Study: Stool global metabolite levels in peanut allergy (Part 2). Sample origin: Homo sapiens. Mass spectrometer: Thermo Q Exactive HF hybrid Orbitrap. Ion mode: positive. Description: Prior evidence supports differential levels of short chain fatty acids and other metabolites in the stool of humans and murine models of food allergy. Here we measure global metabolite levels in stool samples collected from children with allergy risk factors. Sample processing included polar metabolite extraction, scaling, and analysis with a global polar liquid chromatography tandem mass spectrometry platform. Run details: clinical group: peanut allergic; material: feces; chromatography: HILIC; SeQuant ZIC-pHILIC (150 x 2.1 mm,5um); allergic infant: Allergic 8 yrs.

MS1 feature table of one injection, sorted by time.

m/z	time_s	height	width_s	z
266.107	701	1.9e5	16	-
220.082	701	1.8e5	19	-
169.134	701	1.8e5	24	-
157.097	701	1.7e5	9	-
323.146	701	1.7e5	12	-
351.176	701	1.6e5	35	-
233.125	701	1.3e5	10	-
156.065	701	1.2e5	12	-
88.076	701	1.2e5	28	-
115.087	701	1.1e5	9	-
160.133	701	1.0e5	24	-
348.185	701	1.0e5	9	-
130.077	701	9.6e4	16	-
85.029	701	9.4e4	15	-
290.133	702	5.6e5	36	1
280.101	702	3.2e5	19	-
410.163	702	3.0e5	23	-
427.179	702	2.0e5	13	-
248.111	702	1.7e5	10	-
147.995	702	1.6e5	10	-
148.042	702	1.6e5	11	-
323.143	702	1.5e5	19	-
148.082	702	1.4e5	5	-
262.104	702	1.2e5	12	-
437.210	702	1.2e5	20	-
86.097	702	1.0e5	13	-
117.066	702	1.0e5	15	-
148.039	702	9.9e4	15	-
417.200	702	9.5e4	14	-
135.102	704	4.5e5	19	-
158.081	704	2.5e5	12	-
453.205	704	2.4e5	28	-
351.174	704	2.3e5	15	-
348.130	704	2.1e5	18	-
428.174	704	1.5e5	50	-
224.056	704	1.5e5	10	-
427.184	704	1.4e5	14	-
412.180	704	1.3e5	13	-
434.164	704	1.1e5	48	-
295.113	704	1.1e5	7	-
262.102	704	1.0e5	13	-
131.054	705	4.8e5	6	-
257.148	705	3.7e5	19	-
280.103	705	3.6e5	15	-
338.143	705	3.2e5	18	-
256.119	705	2.6e5	23	-
256.117	705	2.5e5	22	-
266.104	705	2.3e5	13	-
173.056	705	2.2e5	10	-
248.060	705	2.2e5	17	-
248.057	705	1.8e5	20	-
148.489	705	1.6e5	16	-
72.045	705	1.6e5	14	-
296.132	705	1.2e5	39	-
417.196	705	1.2e5	13	-
248.114	705	1.1e5	18	-
136.064	705	1.1e5	8	-
148.027	707	5.0e5	23	1
118.109	707	4.3e5	4	-
257.150	707	3.8e5	19	-
435.195	707	2.5e5	12	-
453.210	707	2.0e5	18	-
148.126	707	1.7e5	16	-
147.996	707	1.5e5	6	-
300.338	707	1.3e5	16	-
361.169	709	1.6e5	22	-
90.071	709	1.3e5	12	-
192.025	709	1.2e5	11	-
330.176	709	9.5e4	7	-
147.633	710	1.8e5	19	-
258.154	710	1.7e5	20	-
148.081	710	9.4e4	17	-
132.102	712	3.4e5	16	-
117.782	712	2.5e5	13	-
152.128	712	1.7e5	16	-
173.056	712	1.7e5	4	-
256.080	712	1.2e5	11	-
361.173	712	1.1e5	15	-
148.490	712	1.1e5	10	-
486.179	712	1.1e5	26	-
322.151	712	9.5e4	13	-
299.158	713	3.8e5	16	1
212.054	713	3.5e5	16	-
198.037	713	2.3e5	13	-
118.392	713	2.2e5	13	-
118.133	713	2.1e5	6	-
101.079	713	1.9e5	13	-
118.040	713	1.8e5	10	-
196.082	713	1.2e5	18	-
293.133	713	9.9e4	11	-
322.148	713	9.1e4	18	-
212.056	714	4.4e5	15	-
299.161	714	3.7e5	17	1
198.038	714	3.1e5	10	-
128.071	714	1.7e5	8	-
196.081	714	1.6e5	12	-
83.050	714	1.5e5	11	-
117.783	714	1.4e5	18	-
118.391	714	1.2e5	16	-
205.082	714	1.1e5	4	-
112.087	714	1.1e5	10	-
321.148	714	1.1e5	12	-
142.050	714	1.1e5	8	-
286.130	714	1.0e5	24	-
130.086	714	1.0e5	8	-
116.035	714	9.6e4	10	-
234.135	714	9.6e4	35	-
329.171	716	3.6e5	17	-
69.034	716	3.2e5	12	-
104.090	716	3.1e5	12	-
104.051	716	2.2e5	8	-
258.157	716	1.8e5	16	-
142.087	716	1.6e5	13	-
445.195	716	1.6e5	33	-
113.000	716	1.4e5	12	-
315.156	716	1.3e5	20	-
460.200	716	1.3e5	12	-
125.038	716	1.2e5	24	-
162.088	716	9.3e4	8	-
119.084	717	5.4e5	15	-
135.102	717	3.4e5	11	-
271.127	717	2.4e5	12	-
190.071	717	1.8e5	9	-
97.992	717	1.7e5	21	-
222.134	717	1.4e5	14	-
354.287	717	1.3e5	14	-
146.981	717	1.3e5	21	-
105.068	717	1.3e5	12	-
117.806	717	1.1e5	15	-
72.081	717	1.1e5	18	-
118.368	717	1.0e5	15	-
227.113	717	9.3e4	21	-
346.162	717	9.2e4	7	-
139.055	718	5.4e5	8	-
189.124	718	2.8e5	8	-
436.182	718	2.0e5	21	1
205.083	718	1.1e5	7	-
342.128	718	9.4e4	10	-
286.127	719	1.4e5	14	-
275.161	719	1.1e5	36	-
82.066	719	1.1e5	13	-
88.040	721	3.8e5	23	-
360.148	721	3.4e5	27	-
329.175	721	2.5e5	10	-
310.111	721	2.0e5	14	-
271.130	721	1.8e5	16	-
453.210	721	1.7e5	20	-
166.072	721	1.6e5	14	-
445.190	721	1.3e5	38	-
315.153	721	1.0e5	12	-
267.125	721	9.9e4	17	-
244.203	721	9.2e4	19	-
139.056	722	4.3e5	6	-
150.076	722	1.8e5	6	-
310.114	722	1.4e5	17	-
360.151	723	3.2e5	24	-
224.111	723	9.1e4	10	-
149.064	725	2.5e5	11	-
230.249	725	1.0e5	17	-
144.982	726	4.2e5	15	-
79.044	726	3.1e5	14	-
285.118	726	2.1e5	12	-
260.125	726	1.9e5	15	-
260.123	726	1.8e5	16	-
216.062	726	1.5e5	15	-
203.115	726	1.1e5	11	-
88.076	726	1.0e5	21	-
187.181	726	1.0e5	19	-
128.071	726	1.0e5	15	-
130.087	726	9.4e4	7	-
175.108	727	2.4e5	16	-
288.117	727	1.7e5	26	-
182.045	727	1.0e5	6	-
241.080	727	9.3e4	14	-
150.077	728	2.5e5	12	-
285.120	728	1.4e5	15	-
105.043	728	9.3e4	16	-
307.097	728	9.2e4	13	-
365.104	730	4.6e5	29	1
365.107	730	4.1e5	30	1
280.138	730	3.3e5	12	-
156.077	730	3.0e5	41	-
216.064	730	2.4e5	12	-
146.082	730	1.8e5	24	-
102.056	730	9.7e4	8	-
280.140	731	3.0e5	16	-
252.109	731	1.8e5	16	-
399.174	731	1.3e5	24	-
190.072	731	1.1e5	12	-
208.117	731	9.9e4	10	-
132.102	733	3.8e5	16	-
176.145	733	2.8e5	7	-
159.150	733	2.1e5	19	-
288.120	733	1.9e5	24	1
252.107	733	1.6e5	23	-
268.080	733	1.3e5	15	-
130.087	733	1.2e5	8	-
324.130	733	9.6e4	29	-
291.153	733	9.6e4	19	-
311.158	734	2.4e5	13	-
288.073	734	1.1e5	17	-
86.097	734	9.6e4	28	-
165.088	736	2.2e5	40	-
352.158	736	2.0e5	26	-
169.097	736	1.8e5	121	-
212.177	736	1.0e5	26	-
120.066	737	4.3e5	15	-
311.161	737	2.4e5	15	-
352.162	737	1.6e5	26	-
244.164	737	1.2e5	49	-
399.178	737	1.1e5	22	-
70.066	737	1.1e5	8	-
136.097	738	3.5e5	29	-
381.185	738	1.8e5	17	-
268.083	738	1.4e5	12	-
178.071	738	1.2e5	15	-
288.070	738	1.2e5	13	-
275.159	738	1.1e5	30	-
306.080	738	1.1e5	15	-
203.224	738	9.1e4	11	-
177.100	739	5.1e5	11	1
381.188	739	1.7e5	15	1
180.160	739	9.6e4	47	-
275.134	741	1.6e5	15	-
102.128	741	1.3e5	20	-
327.153	741	1.1e5	33	-
214.059	741	9.8e4	10	-
362.142	741	9.4e4	17	1
275.136	742	1.8e5	14	-
310.148	742	1.4e5	23	-
176.063	742	1.0e5	4	-
205.082	742	9.6e4	14	-
252.145	743	4.3e5	14	1
176.061	743	2.9e5	14	-
212.175	743	1.2e5	42	-
399.142	743	1.0e5	18	-
234.078	744	3.7e5	30	-
310.151	744	1.2e5	28	-
174.088	744	1.1e5	17	-
213.099	746	2.9e5	32	-
247.128	746	2.7e5	13	-
189.098	746	2.1e5	14	-
160.097	746	1.8e5	24	-
285.143	746	1.1e5	16	-
399.146	746	1.1e5	15	-
272.173	746	1.0e5	34	-
234.076	747	2.9e5	24	-
247.130	747	2.9e5	12	-
382.156	747	1.2e5	17	-
272.170	747	9.7e4	35	-
345.165	748	2.0e5	20	-
222.134	750	3.5e5	15	-
382.160	750	1.2e5	15	1
94.029	752	3.8e5	20	-
168.068	752	3.5e5	11	-
167.989	752	3.4e5	4	1
224.114	752	1.6e5	35	-
112.040	752	1.4e5	18	-
241.119	752	9.6e4	15	-
140.035	754	2.6e5	13	-
120.066	754	2.2e5	14	-
244.166	754	1.5e5	42	-
280.104	754	1.2e5	18	-
241.117	754	1.1e5	13	-
288.028	755	1.7e5	18	-
135.056	755	1.1e5	19	-
204.098	756	3.0e5	17	-
288.030	756	1.7e5	17	1
169.027	756	1.7e5	18	-
224.113	756	1.3e5	43	-
280.101	756	1.2e5	17	-
319.160	756	9.8e4	20	-
319.162	757	1.3e5	14	-
186.060	757	1.1e5	11	-
86.097	757	1.0e5	27	-
160.134	757	9.9e4	23	-
130.087	757	9.3e4	59	-
187.144	759	3.3e5	16	-
180.045	759	2.2e5	68	-
276.168	759	1.5e5	14	-
120.066	759	1.5e5	11	-
186.059	759	1.2e5	20	-
127.069	759	1.0e5	13	-
168.069	761	3.4e5	8	1
167.991	761	3.2e5	5	-
152.129	761	2.4e5	44	-
204.098	761	2.1e5	12	-
276.165	761	1.3e5	16	-
198.085	761	1.2e5	6	-
158.154	761	1.1e5	35	-
101.060	761	9.4e4	9	-
164.074	761	9.3e4	14	-
335.158	761	9.1e4	19	-
265.128	762	4.0e5	6	1
98.061	762	2.5e5	13	-
342.141	762	1.2e5	34	1
212.176	762	1.1e5	20	-
320.146	764	1.7e5	18	-
307.178	764	1.2e5	39	1
146.082	765	1.2e5	49	-
527.161	765	1.1e5	19	-
265.130	766	5.4e5	14	1
172.072	766	3.8e5	14	-
371.179	766	1.8e5	16	1
92.071	767	2.7e5	18	-
371.183	767	1.9e5	13	1
197.098	767	1.8e5	17	-
446.186	767	1.5e5	18	1
265.177	767	9.9e4	17	-
97.992	769	2.1e5	56	-
446.190	769	1.2e5	17	1
170.165	770	4.6e5	38	-
192.033	770	2.8e5	14	-
219.108	770	1.1e5	12	-
265.175	770	1.0e5	16	-
285.145	775	2.0e5	15	1
265.130	775	1.9e5	7	-
364.123	775	1.8e5	17	-
205.119	775	1.1e5	17	-
249.046	775	1.1e5	11	-
413.121	777	4.4e5	15	1
409.167	777	3.6e5	19	1
365.107	777	2.6e5	16	1
364.120	777	1.4e5	20	-
307.175	777	1.1e5	47	1
249.044	777	1.0e5	15	-
106.087	778	4.5e5	21	-
285.143	778	2.1e5	12	1
326.143	778	9.4e4	15	-
222.098	779	5.2e5	12	1
527.156	779	1.3e5	36	-
281.148	779	1.2e5	12	1
301.149	781	1.5e5	51	1
373.159	782	2.3e5	17	1
146.981	782	2.0e5	63	-
281.151	782	1.2e5	15	1
375.177	784	5.1e5	10	1
301.152	784	2.1e5	18	1
214.091	784	2.0e5	27	-
166.108	784	9.5e4	20	-
373.157	786	2.2e5	18	1
315.156	786	2.1e5	5	-
145.134	786	2.0e5	22	-
326.145	786	9.9e4	25	-
330.173	787	2.0e5	9	1
352.181	787	9.1e4	22	-
527.160	792	2.1e5	15	1
522.205	792	9.8e4	22	1
97.992	794	1.6e5	21	-
232.141	795	5.2e5	18	1
265.141	795	9.9e4	24	-
351.177	799	2.1e5	9	-
122.007	799	9.9e4	24	-
86.097	801	1.0e5	11	-
132.102	804	5.0e5	91	-
297.146	804	1.4e5	13	1
297.143	804	1.1e5	18	1
377.154	805	1.2e5	16	1
377.157	805	1.2e5	14	1
279.157	806	1.4e5	23	-
249.145	809	1.3e5	18	-
249.144	809	1.1e5	19	-
247.140	811	3.4e5	13	1
291.154	811	3.3e5	14	1
204.135	811	2.2e5	14	-
147.113	811	1.9e5	22	-
291.156	813	3.2e5	20	1
233.150	813	1.6e5	15	1
166.108	814	1.3e5	42	-
219.134	815	4.6e5	20	-
471.220	815	1.9e5	37	1
471.217	815	1.7e5	37	1
304.160	815	9.3e4	17	-
147.113	818	1.9e5	8	-
463.205	818	1.2e5	16	1
191.103	818	9.8e4	15	-
276.156	818	9.4e4	15	-
86.097	819	1.4e5	10	-
105.043	819	1.0e5	88	-
128.954	822	3.1e5	39	-
392.173	823	1.9e5	14	1
405.185	823	1.7e5	14	1
405.188	823	1.7e5	10	1
396.184	823	1.2e5	70	-
466.216	824	1.3e5	20	1
290.170	825	1.3e5	24	-
463.203	825	1.1e5	42	-
466.212	827	1.7e5	15	1
189.103	827	1.3e5	53	-
142.123	827	1.0e5	11	-
86.097	828	1.7e5	9	-
290.172	829	1.4e5	22	-
97.992	834	1.9e5	35	-
148.097	835	1.9e5	81	-
396.188	835	1.1e5	65	-
319.115	835	1.1e5	11	1
263.159	835	9.7e4	21	-
86.097	837	1.9e5	15	-
345.164	837	1.7e5	13	1
345.167	837	1.5e5	13	1
